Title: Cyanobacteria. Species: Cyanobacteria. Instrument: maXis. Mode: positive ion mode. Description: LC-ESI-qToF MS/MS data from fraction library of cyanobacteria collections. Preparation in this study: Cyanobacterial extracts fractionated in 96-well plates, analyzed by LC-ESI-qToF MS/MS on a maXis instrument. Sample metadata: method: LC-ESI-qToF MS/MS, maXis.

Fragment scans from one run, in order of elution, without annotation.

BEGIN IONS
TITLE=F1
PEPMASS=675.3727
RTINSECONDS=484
95.0834 76
136.0592 86
137.0617 84
158.9578 70
158.9954 88
200.9561 82
203.1771 92
214.1326 80
247.0894 78
275.0277 78
277.1541 76
313.2765 88
329.2716 84
368.3383 80
394.2174 72
394.8697 82
395.3199 72
404.8711 82
423.3551 82
432.1062 72
441.2812 86
473.3772 104
514.8806 94
533.7519 96
538.8265 72
559.1956 80
567.7658 88
587.3136 98
591.4207 98
607.7220 94
656.5679 90
672.3694 118
672.5036 74
673.4412 144
673.5598 78
675.3694 999
END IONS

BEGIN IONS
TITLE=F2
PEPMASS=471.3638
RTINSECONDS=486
137.0988 54
186.0280 47
198.9577 42
201.0659 43
251.0477 37
251.1855 37
255.9075 57
297.2056 40
301.2647 36
303.1781 41
327.6552 39
343.2155 38
354.1191 45
362.3045 47
363.1748 51
368.7963 40
375.8357 36
411.3036 38
419.2343 45
422.8756 56
427.3691 38
442.2971 39
449.8636 49
451.7462 56
468.5692 41
469.3062 47
469.3507 105
471.3612 999
END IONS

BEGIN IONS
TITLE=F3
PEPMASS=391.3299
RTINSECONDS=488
127.1444 50
142.0791 43
143.0701 48
167.0478 42
169.9984 47
193.1671 60
195.1247 60
196.7797 43
279.0957 55
288.7742 59
335.2866 55
347.8885 50
367.1891 56
387.2497 44
388.2838 42
389.2595 88
391.3288 999
END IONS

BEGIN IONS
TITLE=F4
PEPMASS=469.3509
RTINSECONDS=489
173.0115 48
229.0809 47
240.1464 35
241.8705 48
271.1138 49
301.1723 39
319.1941 35
320.0445 37
332.3049 38
391.3299 38
393.3483 43
402.6753 55
409.3485 38
413.3460 35
421.1791 40
427.0074 39
429.1323 45
431.3575 39
432.2880 45
450.3284 36
456.3629 49
465.1336 39
466.3376 40
466.5329 104
466.8306 48
467.3327 85
467.5419 190
467.7873 40
469.3491 999
END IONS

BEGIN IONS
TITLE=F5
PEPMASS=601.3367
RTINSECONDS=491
117.0900 49
147.8518 31
153.1648 33
186.1260 72
215.1707 33
244.1658 34
281.0611 33
310.1386 35
311.2964 32
346.2870 33
361.3850 30
375.6510 33
397.2305 32
403.3954 47
406.4077 41
421.4046 165
422.4111 45
423.3495 50
424.3456 53
439.3372 34
439.4096 79
440.4216 63
469.3556 38
481.3832 251
482.3868 103
486.2072 33
490.9585 31
498.6708 31
553.2955 48
567.4245 33
577.2515 43
598.4855 39
598.9323 58
599.4147 44
599.4918 45
601.3360 999
END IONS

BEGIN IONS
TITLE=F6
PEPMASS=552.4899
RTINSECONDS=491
123.0774 55
133.0878 59
142.9370 67
164.0441 67
197.1374 54
227.0192 49
233.1081 58
267.0883 60
285.2710 56
325.2212 73
340.1881 48
361.3548 56
377.1376 56
415.0626 49
420.8894 59
421.2437 69
452.1467 59
466.5214 54
515.2872 56
521.3181 51
528.1386 54
529.8873 59
533.2968 59
539.1962 48
549.3044 78
549.3856 48
550.4032 34
550.4730 59
552.4877 999
END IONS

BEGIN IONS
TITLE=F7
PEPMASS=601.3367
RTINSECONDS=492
135.1206 56
137.1315 47
142.9373 106
158.9652 52
192.1006 47
227.0220 50
246.0516 51
250.2182 47
302.7002 53
306.0824 59
308.3080 50
325.3250 53
333.2452 48
335.3522 55
359.3822 86
387.3986 89
391.3259 49
400.2984 58
403.3962 111
405.4077 48
421.4013 148
422.4147 58
423.3448 329
439.3368 51
440.4117 47
447.1241 52
452.2056 51
480.2828 48
481.3839 527
482.0029 67
482.3947 96
483.3954 95
528.2617 48
587.4917 75
599.4301 84
601.3326 999
END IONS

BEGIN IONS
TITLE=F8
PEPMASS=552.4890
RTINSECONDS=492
119.0915 55
127.1489 51
153.1253 58
201.0068 51
206.1295 59
213.1608 55
230.1122 54
234.1849 67
234.9164 58
239.0742 56
240.9180 51
264.9780 50
282.2534 61
304.0939 56
315.2910 55
327.2773 66
330.9348 56
340.3017 54
366.1259 70
373.1667 69
381.2572 54
385.3525 52
416.4583 73
466.2459 55
471.3309 55
477.4350 50
491.3463 59
518.3092 63
533.2786 93
533.8205 69
534.7314 78
535.3806 58
536.4633 50
549.7192 61
550.4677 129
552.4870 999
END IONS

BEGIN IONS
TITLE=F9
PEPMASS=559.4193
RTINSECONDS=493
108.0566 82
121.0630 67
123.1148 97
125.0993 93
144.0909 75
148.0768 62
148.1035 70
160.1266 78
199.0224 83
203.1883 108
227.2340 102
251.1762 72
255.0837 75
272.9454 75
328.1492 65
335.1921 77
343.3337 80
378.1932 75
428.8643 68
477.4209 83
478.4265 70
485.2944 78
487.1508 62
489.1701 62
507.4376 67
510.1852 77
516.8693 83
528.3715 65
537.3488 90
541.1710 63
543.4792 65
556.3133 70
556.4882 72
556.7599 82
557.5445 67
559.4145 999
END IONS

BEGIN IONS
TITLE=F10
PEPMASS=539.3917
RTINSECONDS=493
136.9800 28
167.1429 24
188.1214 22
201.1704 23
226.9530 22
247.9314 22
275.1496 26
278.1787 27
308.0703 28
311.2609 22
322.8634 22
328.0553 25
331.1918 26
340.3236 31
342.2871 23
349.3228 30
407.1125 23
420.7093 26
422.8430 31
453.2599 26
454.7272 28
469.3548 39
479.3497 26
497.2731 35
497.3624 23
498.2867 99
504.5542 26
505.3458 23
508.0249 25
519.2701 23
536.4175 27
536.6252 22
537.3947 55
537.7916 26
537.8885 28
539.3897 999
END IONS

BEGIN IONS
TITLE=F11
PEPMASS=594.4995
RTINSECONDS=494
107.0908 73
127.0704 70
171.1212 59
189.1602 70
215.1792 60
229.2013 63
244.2130 60
255.0868 62
263.1248 63
299.1888 59
306.2578 66
319.1726 67
319.2508 64
325.2116 70
330.2935 119
331.2932 63
346.3384 62
371.2505 69
384.2787 60
400.2625 73
411.3620 167
412.3643 84
423.7479 64
457.3496 64
459.4334 64
494.8243 69
505.3011 70
555.2814 66
576.4844 402
577.4908 345
578.5007 100
591.4755 91
591.5120 62
592.3207 67
592.4772 408
594.4991 999
END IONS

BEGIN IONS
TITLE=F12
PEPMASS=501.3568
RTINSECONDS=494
137.1338 38
184.8897 42
187.0447 38
190.1003 50
222.8994 41
226.9519 51
249.1112 43
259.0758 56
270.1085 43
282.8689 59
288.9128 50
289.1598 47
308.0318 51
313.2762 48
319.2014 49
322.1664 39
343.3410 46
362.2061 53
365.0982 44
385.8722 53
414.1664 41
430.9109 40
450.1719 44
460.0137 41
460.1802 48
466.8151 52
498.2725 51
499.1592 44
499.2800 33
499.3558 64
499.3987 61
499.7997 52
501.3562 999
END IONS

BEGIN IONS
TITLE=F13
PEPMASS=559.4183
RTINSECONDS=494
117.0902 111
121.0980 98
133.0670 111
181.0748 83
187.1509 119
189.9960 117
205.1898 81
220.2125 117
226.0992 81
227.2381 96
228.2403 152
236.1381 96
252.1897 121
279.1555 131
283.1501 88
285.2814 104
288.9162 96
288.9398 100
297.1645 81
311.2609 85
350.2348 108
362.8087 83
397.1864 92
437.7216 111
471.0451 96
475.3274 96
477.4219 96
493.3466 85
494.8021 90
506.7651 111
516.2629 90
554.1189 100
556.4311 83
557.3849 117
557.4738 94
559.4164 999
END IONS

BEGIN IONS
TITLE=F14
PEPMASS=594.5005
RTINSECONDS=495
91.0647 67
149.1346 67
161.1280 73
164.1510 71
165.1598 73
175.1490 81
182.0778 68
202.1685 68
206.9590 73
226.9560 74
247.0954 76
261.1752 76
298.2909 76
301.2579 66
306.2540 78
341.2524 81
344.2752 115
407.2250 78
411.2917 70
411.3559 200
412.3615 110
438.3006 70
482.1907 68
485.8689 76
503.2720 78
524.4078 66
555.2955 68
573.9044 78
574.4799 74
576.4854 687
576.7352 67
577.4928 152
578.4966 85
591.4719 108
592.4847 554
594.4972 999
END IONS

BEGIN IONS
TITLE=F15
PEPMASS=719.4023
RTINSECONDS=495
178.0451 80
226.9500 76
241.1312 76
243.0946 76
264.9294 78
275.1199 70
281.0941 73
294.1154 71
337.2464 109
350.6969 106
355.2063 111
367.1359 123
382.1631 90
385.2235 70
389.1987 87
390.2674 94
395.3775 70
397.2935 90
421.8614 70
448.2990 70
453.1734 135
495.2849 82
500.1024 73
537.4225 71
540.2130 76
557.2061 71
601.4428 82
627.5806 75
665.2606 78
704.5513 83
710.4700 76
712.2802 106
715.4388 87
717.2972 113
717.6057 75
719.3978 999
END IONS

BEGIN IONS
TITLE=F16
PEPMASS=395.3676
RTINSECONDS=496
105.0693 50
107.0822 48
109.1020 49
111.1130 42
127.1152 39
129.0682 41
133.0995 96
137.1384 40
145.1013 191
146.1015 50
147.1168 91
148.1181 47
157.1024 66
158.1040 69
159.1161 50
173.1308 43
179.1782 95
185.1334 64
188.1500 40
201.1664 42
205.1942 41
213.1628 46
221.2193 43
227.1731 40
235.2581 50
241.1962 79
255.2059 55
259.2360 39
269.2211 57
283.2350 42
284.2463 47
287.1833 42
289.3053 39
356.9751 47
393.3876 39
395.3658 999
END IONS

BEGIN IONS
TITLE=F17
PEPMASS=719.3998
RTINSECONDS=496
195.0595 77
227.9615 78
243.1721 75
281.0988 211
316.1998 84
319.2010 71
331.2135 78
337.1550 78
362.1985 104
367.1327 281
369.7181 69
380.8646 95
390.1258 78
427.3486 71
461.3850 93
521.4402 84
523.2961 75
523.3326 75
537.5008 80
544.3192 77
607.3191 75
614.3927 75
625.2415 120
626.3994 102
631.4448 80
647.2322 75
655.2317 109
655.5884 82
664.5522 73
669.7907 77
684.3795 71
686.9123 95
698.8203 77
716.2907 80
717.4721 109
719.3975 999
END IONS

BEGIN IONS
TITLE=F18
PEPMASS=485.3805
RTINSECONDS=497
198.0856 75
205.1020 83
211.0563 77
226.9529 81
254.1404 108
256.8318 93
264.1362 91
322.1573 98
330.2760 96
333.1797 75
356.1596 116
405.3955 95
410.1500 89
418.8724 77
423.2441 93
425.3842 75
435.3055 93
447.3953 75
452.3578 98
452.8531 102
454.2307 67
482.3727 91
483.2663 69
483.3217 71
483.3527 104
483.7696 85
485.3787 999
END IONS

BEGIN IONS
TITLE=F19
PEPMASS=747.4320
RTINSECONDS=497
111.0144 67
158.9651 58
226.9439 71
293.1910 68
348.1928 65
362.2819 59
367.1432 75
371.2888 58
373.2973 64
429.8456 67
438.8132 67
447.3681 67
481.8410 67
495.3212 61
509.3266 59
527.3652 78
529.3782 75
545.3319 67
549.2990 62
566.3765 71
569.4690 62
587.4625 64
590.9409 61
614.4142 61
627.4755 280
628.4860 99
629.4968 81
638.7435 61
644.7990 61
675.3790 79
682.2100 65
685.4942 73
700.3890 62
711.4144 61
744.8278 58
747.4293 999
END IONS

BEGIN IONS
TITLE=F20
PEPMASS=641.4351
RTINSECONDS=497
183.1213 73
231.1459 72
235.1268 87
275.1363 85
292.2750 93
300.2707 124
332.2970 77
357.1105 79
383.4637 79
411.3601 155
413.2475 75
418.2390 81
443.3275 73
468.2549 73
507.4374 77
512.3721 73
521.2629 75
525.4062 79
526.3328 72
561.2039 77
576.4675 77
577.7106 112
579.2472 93
581.5391 85
595.2936 93
596.3000 87
603.4553 73
637.8082 89
638.3026 269
638.4568 85
638.5334 143
639.2799 342
639.4097 139
639.4815 131
639.5532 104
641.4311 999
END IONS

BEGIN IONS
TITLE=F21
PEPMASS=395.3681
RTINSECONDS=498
107.0852 26
109.0981 64
116.0721 26
117.0685 38
131.0811 62
133.0995 58
134.1044 39
135.1181 49
141.1695 26
143.0852 34
145.0998 148
147.1140 39
159.1153 74
161.1314 68
161.1532 28
168.1762 23
173.1291 36
174.1362 28
187.1462 31
197.1281 26
199.1437 31
213.1604 40
222.2312 23
227.1779 33
228.1808 26
247.2420 70
275.2734 76
289.2876 54
315.3022 32
316.6847 23
325.2386 23
325.2888 33
339.2998 35
370.3229 23
380.3558 25
395.3664 999
END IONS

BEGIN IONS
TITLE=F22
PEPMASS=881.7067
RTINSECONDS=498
226.9518 79
253.1070 48
271.1823 54
318.1314 70
325.1022 48
350.1638 75
373.0780 58
410.3071 48
423.3463 50
464.2579 50
469.1380 55
474.3947 50
479.3102 82
483.3142 52
519.3787 54
523.3141 51
551.1288 58
568.5145 50
571.3179 59
581.2606 51
588.2537 50
589.3113 52
601.4570 66
616.9308 62
623.5034 66
647.3788 64
671.2902 66
723.5103 64
747.4293 62
752.7627 56
797.4360 64
797.6398 321
798.6538 172
857.1163 50
878.3925 50
881.7034 999
END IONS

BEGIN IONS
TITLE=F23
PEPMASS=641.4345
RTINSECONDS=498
175.1317 42
213.1635 50
219.0237 45
249.1801 52
287.1797 65
342.2832 43
346.0975 53
346.2814 58
351.2634 50
385.2545 45
395.3835 48
397.2616 52
402.2477 47
403.1783 55
405.3192 46
426.3862 43
452.3364 51
466.2283 47
482.3712 50
483.3930 43
490.4110 45
491.3061 45
539.2924 45
550.5170 61
558.2021 45
562.1573 66
575.2827 48
577.5095 52
596.3054 54
596.4448 49
630.9403 43
638.5291 73
639.2796 107
639.3321 60
639.4586 47
641.4316 999
END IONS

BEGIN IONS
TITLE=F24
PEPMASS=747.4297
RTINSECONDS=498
159.0705 79
169.0498 79
197.1035 70
217.1807 53
286.2462 61
335.2244 51
344.2671 49
350.2905 50
411.3156 62
419.2489 60
420.1704 53
421.3339 58
437.3342 62
458.9938 66
466.8087 49
475.0538 49
522.7907 55
551.4840 50
566.4047 57
574.3188 53
577.5238 61
585.3561 68
585.5054 64
603.4697 51
613.3964 89
627.4792 263
627.5902 55
628.4876 157
640.2884 54
673.2615 55
690.4062 61
692.7720 50
705.3858 69
729.7068 50
744.4310 50
747.4276 999
END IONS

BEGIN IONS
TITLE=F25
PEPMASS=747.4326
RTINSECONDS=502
136.0661 63
149.0982 60
195.0701 63
203.1003 66
210.0658 91
217.1076 94
226.9470 71
227.0880 99
269.1183 60
281.1058 86
297.0616 72
307.0999 78
325.3968 64
405.3435 64
453.1687 88
467.3123 66
478.2914 69
491.2756 64
491.8801 67
498.0394 80
522.5272 66
583.2252 89
584.5220 83
584.6970 107
589.4905 75
627.4807 420
628.4924 304
650.9035 71
657.4500 63
667.5110 67
711.2766 74
715.7903 67
744.5130 66
744.5673 99
745.0997 63
747.4294 999
END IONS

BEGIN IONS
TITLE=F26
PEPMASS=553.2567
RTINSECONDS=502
75.0798 109
227.2379 157
248.1885 152
279.0890 94
294.9352 97
310.2295 129
316.2919 94
356.8737 97
362.9149 87
375.3460 124
412.3297 112
418.3205 159
419.1880 114
420.1870 119
420.8890 94
439.1511 102
496.4283 259
510.3020 104
515.2551 104
518.6853 99
519.3473 104
520.7816 114
550.3697 112
551.3409 147
551.4564 89
553.2582 999
END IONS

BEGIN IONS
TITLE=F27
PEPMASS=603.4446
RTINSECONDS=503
115.0815 89
128.9529 78
142.9368 115
169.1922 68
219.1535 84
223.2294 74
226.8811 82
227.2319 65
237.2619 74
269.2718 65
300.0570 73
306.0510 70
326.9568 81
346.2422 82
351.3606 65
354.1418 81
370.2887 65
389.4362 76
391.4164 66
407.4207 265
408.4271 91
412.2892 74
423.3413 76
426.4348 68
443.4431 63
445.4549 63
481.3861 189
482.3929 230
501.2960 74
533.3423 81
559.3599 66
601.3391 446
601.4323 223
601.4916 126
601.5258 97
603.4425 999
END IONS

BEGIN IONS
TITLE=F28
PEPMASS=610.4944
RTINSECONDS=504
158.9701 34
207.0363 36
224.1462 40
243.0822 36
330.2888 68
332.2997 37
357.2648 53
384.3005 98
385.3075 34
391.4281 38
393.3486 45
403.1985 37
409.4234 57
411.3671 65
426.3494 45
441.3740 42
450.8351 34
452.3662 39
470.3724 40
477.2347 46
481.4016 45
482.3714 156
483.3736 90
503.2392 52
522.4060 70
523.4103 66
526.2826 36
529.4057 50
559.2299 63
574.4702 70
575.4882 37
592.2573 59
592.4838 462
593.4852 214
608.4855 106
610.4913 999
END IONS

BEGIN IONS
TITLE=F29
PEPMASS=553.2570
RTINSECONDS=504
179.1808 78
186.9195 78
215.0508 107
220.9396 80
266.2234 87
273.0045 115
282.9927 129
289.2952 84
296.3210 80
329.1991 95
331.2606 89
345.0654 82
363.1660 82
372.0179 82
394.2921 84
403.1705 131
404.1862 82
419.1821 240
420.1862 91
425.1995 82
440.8251 80
455.2239 91
486.8651 78
496.4200 93
523.2916 80
525.2421 104
536.5737 107
538.4749 82
541.3051 95
544.0546 82
551.3113 82
551.3779 133
551.4437 100
553.2556 999
END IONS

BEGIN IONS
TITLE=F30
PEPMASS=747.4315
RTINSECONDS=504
107.0843 77
151.0756 63
157.0812 77
158.9877 83
195.0580 70
204.0431 69
210.0051 60
249.0954 63
278.0857 60
281.0955 66
288.9263 64
313.9987 74
329.1593 67
357.0804 64
367.1357 115
368.1546 75
392.2357 61
404.3062 77
404.7986 60
410.3153 63
454.2010 81
469.1296 78
474.9499 75
479.2843 60
557.2106 60
583.4702 77
594.1822 63
625.2510 60
627.4830 259
628.4836 193
629.4854 72
632.1560 67
657.2883 84
669.8113 80
729.5458 61
747.4266 999
END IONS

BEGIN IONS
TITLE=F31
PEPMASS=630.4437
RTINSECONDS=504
113.0261 97
117.0908 94
158.9599 90
170.0632 101
175.1323 150
186.1230 170
188.1296 157
215.1440 415
220.9366 105
233.1777 148
235.1603 97
237.0872 97
244.1638 198
273.1851 153
274.1930 97
288.9221 125
301.1473 86
302.2057 103
331.2042 84
331.2353 123
332.2213 101
337.2792 112
360.2541 88
386.7915 109
429.2887 148
453.2938 95
483.3582 90
529.3508 95
563.3843 140
597.3253 97
621.4344 166
627.4807 999
628.4284 103
628.4793 385
628.9025 103
630.4471 135
END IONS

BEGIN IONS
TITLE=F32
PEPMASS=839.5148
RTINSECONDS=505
158.9654 72
164.9351 73
185.0515 131
226.9550 76
237.1152 72
333.2057 69
411.2358 78
423.2613 73
495.2931 107
496.2903 104
497.3209 75
498.8969 76
513.2114 72
515.2198 70
593.4219 73
634.8703 93
640.3604 72
672.3029 70
679.4026 132
685.4164 72
693.5387 70
694.4236 84
695.4393 72
696.4365 78
702.8313 76
702.8735 82
743.7976 76
747.7164 72
749.7587 72
751.4981 70
757.9556 72
759.5345 87
771.1965 70
781.3666 73
837.5548 248
839.5175 999
END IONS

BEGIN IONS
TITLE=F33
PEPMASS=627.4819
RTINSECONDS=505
129.0571 83
157.1041 96
178.1065 87
188.1273 88
216.1325 87
233.1721 92
244.1632 193
273.1784 83
284.0087 104
313.1958 128
350.0455 94
382.2650 110
382.2922 92
389.2622 96
424.8946 88
447.2890 87
465.4433 85
505.3256 155
511.2924 87
522.2005 87
538.2912 104
543.4244 116
545.4213 102
560.2697 87
561.3679 147
563.3770 118
564.3238 85
570.9006 94
581.3004 116
593.7516 92
608.2624 87
609.3870 147
619.4313 90
623.5048 106
625.4023 90
627.4789 999
END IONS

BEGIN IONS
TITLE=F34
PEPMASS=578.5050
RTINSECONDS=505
110.1064 78
128.0845 77
151.0661 58
175.1413 53
197.0760 67
221.1235 47
238.7977 47
247.2398 58
269.1938 71
278.0862 66
296.2360 54
311.2755 51
320.1624 75
330.2975 51
357.1263 53
361.6843 55
372.9136 82
384.2716 54
399.3717 71
413.3899 67
414.3779 47
440.1367 55
499.3991 120
501.0161 51
512.8192 59
517.4720 74
517.8298 54
523.4429 53
541.4636 55
557.4561 50
562.2407 57
562.8779 51
575.3817 79
576.3851 74
576.4896 238
578.5046 999
END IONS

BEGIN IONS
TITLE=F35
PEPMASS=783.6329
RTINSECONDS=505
161.0929 58
173.1190 58
198.0552 59
219.1391 66
253.2153 77
275.2062 61
287.2040 54
293.2325 55
307.1493 57
308.2281 55
318.1109 57
326.2416 59
329.2322 51
345.2546 52
367.2698 70
374.8802 61
403.0554 63
505.3826 59
512.3370 58
561.1901 52
581.3915 63
601.4731 65
603.4584 163
604.4791 55
622.4734 59
631.4018 54
632.4625 62
644.4080 67
729.3967 54
738.0549 54
741.3353 57
758.5256 74
766.6049 52
781.0106 65
781.6365 54
783.6307 999
END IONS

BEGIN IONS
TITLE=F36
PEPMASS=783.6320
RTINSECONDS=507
101.0629 32
135.1168 41
143.0680 36
186.0257 40
275.1996 34
293.2068 81
312.2666 34
325.2358 36
343.2347 39
353.2740 34
357.9166 32
367.2435 34
375.1307 32
380.9975 32
498.3290 35
515.2153 32
519.3754 38
525.3846 36
554.2324 38
589.3176 32
600.7997 33
603.4691 143
617.4664 35
621.4811 45
626.7842 38
632.3774 38
651.8597 39
652.7594 36
655.7732 42
703.0742 33
707.8053 37
717.9977 42
725.3066 36
741.1186 32
762.1813 36
783.6340 999
END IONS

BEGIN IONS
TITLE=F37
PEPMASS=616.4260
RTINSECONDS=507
128.9486 67
135.1185 72
147.1171 66
162.1379 62
203.0496 51
220.9341 59
231.2038 56
234.1091 59
280.0413 65
331.2867 56
350.8839 62
357.2768 63
366.2712 51
391.2123 92
412.3668 78
421.2655 54
427.4112 51
428.1563 69
431.3746 59
506.3540 65
512.3371 51
518.2919 62
536.1093 57
539.2198 66
550.4745 76
571.3050 66
580.4801 51
581.4684 56
604.4544 53
604.7725 70
613.3338 56
613.5247 98
614.4140 57
614.5362 59
614.6259 51
616.4276 999
END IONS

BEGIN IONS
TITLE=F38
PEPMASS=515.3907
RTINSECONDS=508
157.1236 46
160.0611 43
163.0665 49
191.0069 50
231.1640 54
239.1972 46
243.9379 54
251.9748 53
252.8760 39
291.2246 45
313.0121 45
335.2537 45
400.2823 41
434.7328 39
443.3443 56
473.3551 38
475.7397 53
488.3287 42
491.3593 44
512.7687 58
513.2787 39
513.4585 43
515.3878 999
END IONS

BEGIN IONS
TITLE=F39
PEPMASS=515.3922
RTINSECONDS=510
133.0808 20
178.0903 22
229.1260 25
258.1668 24
259.1719 23
291.3062 21
296.1224 20
315.2910 20
331.2897 20
349.1592 21
388.8846 18
419.2369 19
443.3318 21
469.8024 18
485.1891 23
496.2687 23
513.4163 23
515.3904 999
END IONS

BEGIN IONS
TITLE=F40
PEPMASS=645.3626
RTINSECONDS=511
98.9747 87
165.1267 89
226.9621 93
263.1766 69
281.1335 104
333.0891 83
339.1719 87
362.2708 82
362.9454 85
365.1593 70
404.9191 74
406.4223 85
453.3195 82
465.3698 80
478.2612 113
480.3746 72
481.3812 95
486.7733 78
487.2169 85
525.4149 80
529.3878 78
534.1288 72
559.2990 74
578.5016 198
579.5181 154
596.4261 85
596.8021 89
624.3243 74
626.5493 111
638.4623 83
641.9400 310
642.4321 206
642.5011 96
642.9294 96
643.4700 165
645.3604 999
END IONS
